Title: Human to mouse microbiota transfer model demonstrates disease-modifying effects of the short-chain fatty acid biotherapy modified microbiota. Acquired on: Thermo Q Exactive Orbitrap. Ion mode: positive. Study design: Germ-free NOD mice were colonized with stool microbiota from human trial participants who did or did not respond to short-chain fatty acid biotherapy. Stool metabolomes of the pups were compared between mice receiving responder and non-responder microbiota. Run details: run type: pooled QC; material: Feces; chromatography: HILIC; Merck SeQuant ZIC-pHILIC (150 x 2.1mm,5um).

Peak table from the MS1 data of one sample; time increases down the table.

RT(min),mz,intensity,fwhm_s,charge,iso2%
28.92,119.0819,2.3e5,4,-,-
28.92,319.0552,2.2e5,77,-,-
29.01,340.3291,1.5e5,9,-,-
29.16,103.0868,4.5e5,7,-,-
29.21,198.1287,1.5e5,34,-,-
29.27,107.9670,4.6e5,96,-,-
29.47,128.0822,2.5e5,4,-,-
29.47,122.0716,2.5e5,13,-,-
29.51,85.0762,2.3e5,10,-,-
29.51,110.0715,1.6e5,17,-,-
29.53,103.0868,3.8e5,4,-,-
29.53,119.0819,3.6e5,11,-,-
29.69,233.9156,3.0e5,4,-,-
29.69,235.9135,2.6e5,5,-,-
29.79,119.0819,2.7e5,8,-,-
29.80,103.0868,2.9e5,6,-,-
29.80,85.0762,1.8e5,9,-,-
29.97,103.0868,3.4e5,6,-,-
29.97,119.0818,3.0e5,7,-,-
29.97,85.0762,1.6e5,5,-,-
30.22,103.0868,3.8e5,4,-,-
30.40,103.0868,2.9e5,8,-,-
30.42,122.0716,2.4e5,14,-,-
30.42,128.0822,2.0e5,9,-,-
30.42,85.0762,1.7e5,10,-,-
30.42,110.0715,1.4e5,10,-,-
30.43,119.0818,2.3e5,12,-,-
30.88,340.3033,1.6e5,118,-,-
30.95,235.9132,2.1e5,4,-,-
31.16,103.0868,3.5e5,8,-,-
31.16,119.0818,2.5e5,6,-,-
31.16,85.0762,2.0e5,9,-,-
31.16,128.0822,1.6e5,10,-,-
31.19,235.9134,2.0e5,4,-,-
31.33,140.0823,1.9e5,6,-,-
31.35,103.0868,2.9e5,6,-,-
31.49,103.0868,2.3e5,8,-,-
31.58,103.0868,2.1e5,6,-,-
31.91,103.0868,2.1e5,4,-,-
